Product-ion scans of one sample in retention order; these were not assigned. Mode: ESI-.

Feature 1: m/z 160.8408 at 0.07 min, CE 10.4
1. 116.9262  343
2. 117.0444  112
3. 118.0286  355
4. 119.0143  450
5. 127.8721  192
6. 145.8469  94
7. 160.8401  999

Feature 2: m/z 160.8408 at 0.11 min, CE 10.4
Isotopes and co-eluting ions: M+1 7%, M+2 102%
1. 117.0452  468
2. 118.0309  773
3. 127.8563  713
4. 142.9933  999

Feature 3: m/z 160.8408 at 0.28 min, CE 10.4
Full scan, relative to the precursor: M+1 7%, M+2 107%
1. 160.8129  331
2. 160.8405  999
3. 160.9141  43

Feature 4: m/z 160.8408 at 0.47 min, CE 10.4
1. 118.0267  999
2. 160.8375  723

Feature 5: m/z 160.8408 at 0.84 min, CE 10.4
1. 118.0280  220
2. 129.8643  22
3. 160.8398  999

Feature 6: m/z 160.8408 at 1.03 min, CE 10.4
1. 108.9195  999
2. 143.8606  483

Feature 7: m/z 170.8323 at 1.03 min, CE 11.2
1. 112.9023  57
2. 112.9704  157
3. 155.9181  38
4. 170.8311  999

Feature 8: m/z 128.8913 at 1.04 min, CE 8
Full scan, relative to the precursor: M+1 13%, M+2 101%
1. 128.8901  999
2. 128.9941  5

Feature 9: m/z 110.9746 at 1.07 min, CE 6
1. 110.9212  185
2. 110.9692  999

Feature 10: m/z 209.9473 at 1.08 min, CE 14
1. 110.8812  255
2. 110.9116  288
3. 120.9441  368
4. 131.0335  360
5. 133.9515  210
6. 134.8878  955
7. 136.9297  201
8. 138.8808  521
9. 140.8830  403
10. 150.9282  484
11. 152.9800  384
12. 154.9132  235
13. 163.9552  999
14. 180.9405  249

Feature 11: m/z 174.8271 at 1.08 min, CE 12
1. 131.9119  129
2. 132.8935  98
3. 156.9110  41
4. 174.8262  999

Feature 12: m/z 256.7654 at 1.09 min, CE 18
1. 102.0273  58
2. 128.8838  78
3. 128.9612  48
4. 130.8943  58
5. 134.0198  48
6. 137.9232  54
7. 144.8666  654
8. 146.8656  999
9. 148.8596  277
10. 155.9095  78
11. 192.8732  46
12. 200.9249  55
13. 203.8152  89
14. 242.8350  83

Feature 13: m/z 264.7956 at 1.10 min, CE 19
1. 126.9003  62
2. 128.8844  70
3. 144.8666  537
4. 146.8635  999
5. 146.9571  68
6. 148.8392  128
7. 148.8640  231
8. 150.8577  82
9. 155.9066  66
10. 159.9663  94
11. 171.0018  88
12. 206.9390  84
13. 228.8376  78
14. 229.8372  74

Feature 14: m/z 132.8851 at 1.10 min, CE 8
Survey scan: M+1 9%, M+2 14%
1. 102.9427  417
2. 103.9209  525
3. 115.0037  999

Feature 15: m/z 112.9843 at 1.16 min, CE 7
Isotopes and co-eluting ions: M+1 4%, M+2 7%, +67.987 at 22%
1. 112.9818  999

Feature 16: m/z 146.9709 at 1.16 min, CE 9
1. 104.9564  514
2. 105.9477  999
3. 107.9598  321
4. 108.0035  179
5. 144.9560  373

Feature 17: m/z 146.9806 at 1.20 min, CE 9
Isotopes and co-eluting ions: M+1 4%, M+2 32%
1. 121.0210  999
2. 144.9484  527

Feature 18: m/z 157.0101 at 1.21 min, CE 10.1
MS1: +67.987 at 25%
1. 102.0059  394
2. 111.0092  775
3. 112.9027  999
4. 114.9017  880
5. 114.9918  318
6. 125.8722  786
7. 133.0501  217
8. 138.9265  630
9. 142.8765  151

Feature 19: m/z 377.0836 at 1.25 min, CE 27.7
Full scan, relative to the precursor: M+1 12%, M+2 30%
1. 101.0026  999
2. 101.0180  871
3. 146.8626  776
4. 160.9298  918
5. 161.0466  555
6. 162.9621  739
7. 179.0019  514
8. 201.9086  912
9. 214.9932  465
10. 221.0697  757
11. 233.0792  813
12. 242.9365  739
13. 272.9602  573
14. 338.9423  716

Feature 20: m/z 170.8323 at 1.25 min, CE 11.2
1. 107.0501  419
2. 110.0576  303
3. 111.0826  468
4. 112.0399  390
5. 170.8326  999

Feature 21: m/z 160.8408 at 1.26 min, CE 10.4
1. 104.0275  347
2. 116.9916  527
3. 118.0286  212
4. 121.0287  234
5. 160.8374  999

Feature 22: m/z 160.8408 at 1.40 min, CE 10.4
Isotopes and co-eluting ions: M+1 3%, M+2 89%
1. 103.0489  320
2. 118.8950  39
3. 119.0427  19
4. 125.8526  147
5. 136.9260  122
6. 160.8396  999

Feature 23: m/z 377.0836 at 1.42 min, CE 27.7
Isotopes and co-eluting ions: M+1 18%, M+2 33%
1. 101.0169  352
2. 115.0345  401
3. 126.8858  372
4. 142.0859  732
5. 146.8475  292
6. 152.8894  291
7. 170.8833  747
8. 172.8807  999
9. 192.9844  667
10. 195.0368  480
11. 206.8364  503
12. 243.0273  516
13. 243.9861  318
14. 298.8364  507

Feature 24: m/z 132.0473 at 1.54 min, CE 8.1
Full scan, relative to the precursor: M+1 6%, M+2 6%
1. 100.9291  174
2. 104.0487  490
3. 132.0478  999

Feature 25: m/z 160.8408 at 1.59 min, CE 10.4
1. 119.0672  31
2. 121.0245  138
3. 138.9355  28
4. 149.0561  146
5. 160.8396  999

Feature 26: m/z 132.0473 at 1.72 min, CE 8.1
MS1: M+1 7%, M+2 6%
1. 105.0530  999
2. 108.0141  476

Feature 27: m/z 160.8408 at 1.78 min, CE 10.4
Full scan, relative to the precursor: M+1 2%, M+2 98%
1. 160.8326  999
2. 160.9936  228
3. 161.1091  36

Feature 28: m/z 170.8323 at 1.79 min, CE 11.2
1. 109.0553  575
2. 115.0283  704
3. 115.0433  267
4. 131.0660  494
5. 136.9380  523
6. 144.0443  289
7. 152.9457  248
8. 154.9113  645
9. 154.9458  436
10. 170.8326  999

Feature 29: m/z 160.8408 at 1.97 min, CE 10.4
1. 118.0178  175
2. 119.0452  169
3. 148.0631  434
4. 160.8405  999

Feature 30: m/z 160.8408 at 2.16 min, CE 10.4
1. 116.9229  156
2. 118.0324  35
3. 160.8431  999

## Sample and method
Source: Homo sapiens
Acquired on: Agilent 6550 QTOF
Study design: Case-control metabolomics of follicular fluid from women undergoing IVF, comparing women with unexplained infertility to controls whose male partners had abnormal semen parameters. Samples were analysed by HILIC and reversed-phase LC-MS/MS in positive and negative modes.
This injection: method: RPLC negative mode; material: follicular fluid; clinical group: unexplained infertility; sample source: Follicular fluid; fertility status: UI
Title: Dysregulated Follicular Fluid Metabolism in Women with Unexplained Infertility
